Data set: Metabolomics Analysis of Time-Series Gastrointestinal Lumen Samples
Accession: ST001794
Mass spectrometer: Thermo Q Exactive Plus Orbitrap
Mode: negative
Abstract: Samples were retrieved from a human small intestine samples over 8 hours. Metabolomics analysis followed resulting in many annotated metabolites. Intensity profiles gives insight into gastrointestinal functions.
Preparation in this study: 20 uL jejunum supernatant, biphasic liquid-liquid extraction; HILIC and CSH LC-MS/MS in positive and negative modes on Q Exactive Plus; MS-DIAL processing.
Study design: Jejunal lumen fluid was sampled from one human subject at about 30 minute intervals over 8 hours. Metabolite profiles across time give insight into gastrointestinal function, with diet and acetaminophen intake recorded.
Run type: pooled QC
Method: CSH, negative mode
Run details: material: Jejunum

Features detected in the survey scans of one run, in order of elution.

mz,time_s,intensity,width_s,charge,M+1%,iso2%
142.978,7,4.7e5,4,-,-,-
212.019,8,9.5e5,3,-,-,-
137.026,8,2.9e5,4,-,-,-
213.018,9,1.2e5,9,-,-,-
114.934,10,4.8e5,5,-,-,-
212.926,10,2.9e5,3,-,-,-
211.226,10,1.9e5,4,-,-,-
212.096,11,2.0e5,13,-,-,-
213.021,11,1.3e5,21,-,-,-
212.133,12,8.3e5,4,1,12,-
212.128,13,1.0e6,2,-,-,-
114.934,13,5.1e5,2,-,-,-
212.133,14,7.8e5,2,-,-,-
237.870,15,1.5e5,2,-,-,-
142.019,15,2.5e5,10,1,14,-
202.986,15,1.2e5,8,-,-,-
212.020,17,7.0e5,3,-,-,-
212.051,17,1.6e5,9,-,-,-
260.916,17,1.1e5,6,-,-,-
212.133,18,8.4e5,4,-,-,-
137.026,18,2.9e5,12,-,-,-
147.945,18,1.2e5,4,-,-,-
114.935,19,6.5e5,3,-,-,-
212.099,19,1.5e5,8,-,-,-
212.020,19,6.5e5,3,-,-,-
211.226,20,1.9e5,7,-,-,-
118.028,20,1.3e5,2,-,-,-
396.985,21,6.6e5,1,-,-,-
236.915,21,5.0e5,2,-,-,-
369.239,21,4.8e5,2,-,-,-
158.869,21,2.0e5,4,-,-,-
160.867,21,1.3e5,2,-,-,-
429.047,22,1.1e6,2,-,-,-
337.091,22,1.1e6,2,-,-,-
389.063,22,1.1e6,1,-,-,-
182.030,22,8.4e5,1,-,-,-
155.008,22,8.1e5,1,-,-,-
160.840,22,6.8e5,2,-,-,-
125.898,22,3.8e5,3,-,-,-
215.066,22,3.6e5,3,-,-,-
171.830,22,1.9e5,2,-,-,-
267.071,22,1.9e5,3,-,-,-
127.896,22,1.8e5,5,-,-,-
195.809,22,1.1e6,2,-,-,-
270.990,22,1.0e6,1,-,-,-
123.900,22,1.0e6,5,-,-,-
134.893,22,9.0e5,2,-,-,-
395.096,22,8.6e5,2,-,-,-
433.112,22,7.9e5,1,-,-,-
449.107,22,7.6e5,1,-,-,-
199.803,22,7.3e5,2,-,-,-
132.866,22,7.1e5,3,-,-,-
369.027,22,6.7e5,2,-,-,-
117.018,22,6.1e5,1,-,-,-
233.011,22,5.5e5,1,-,-,-
359.076,22,5.2e5,2,-,-,-
230.102,22,5.0e5,2,-,-,-
134.863,22,4.5e5,2,-,-,-
202.071,22,4.5e5,2,-,-,-
217.118,22,4.1e5,1,-,-,-
161.023,22,3.9e5,2,-,-,-
274.001,22,3.8e5,3,-,-,-
383.096,22,2.7e5,3,-,-,-
176.039,22,2.7e5,2,-,-,-
135.028,22,2.5e5,1,-,-,-
145.049,22,2.5e5,2,-,-,-
136.861,22,1.9e5,3,-,-,-
193.013,22,1.9e5,3,-,-,-
136.890,22,1.7e5,2,-,-,-
211.096,22,1.4e5,2,-,-,-
201.075,22,1.3e5,2,-,-,-
213.132,22,1.2e5,4,-,-,-
242.995,23,1.1e6,2,-,-,-
283.027,23,1.0e6,3,-,-,-
246.990,23,9.0e5,2,-,-,-
257.011,23,8.5e5,2,-,-,-
173.080,23,7.4e5,4,-,-,-
153.018,23,4.9e5,2,-,-,-
339.016,23,4.2e5,1,-,-,-
137.034,23,4.0e5,2,-,-,-
287.022,23,3.7e5,2,-,-,-
258.170,23,2.9e5,3,-,-,-
167.835,23,2.1e5,2,-,-,-
172.096,23,1.9e5,2,-,-,-
459.095,23,7.4e5,2,-,-,-
187.005,23,5.8e5,2,-,-,-
203.000,23,5.7e5,2,-,-,-
243.170,23,5.5e5,2,-,-,-
462.284,23,5.2e5,2,-,-,-
229.154,23,4.6e5,2,-,-,-
245.149,23,4.0e5,2,-,-,-
128.570,23,3.9e5,2,-,-,-
143.070,23,3.6e5,2,-,-,-
413.162,23,3.1e5,2,-,-,-
121.028,23,2.8e5,3,-,-,-
185.080,23,2.8e5,2,-,-,-
157.049,23,2.7e5,2,-,-,-
116.075,23,9.5e5,2,-,-,-
556.329,23,7.5e5,2,-,-,-
124.572,23,6.6e5,2,-,-,-
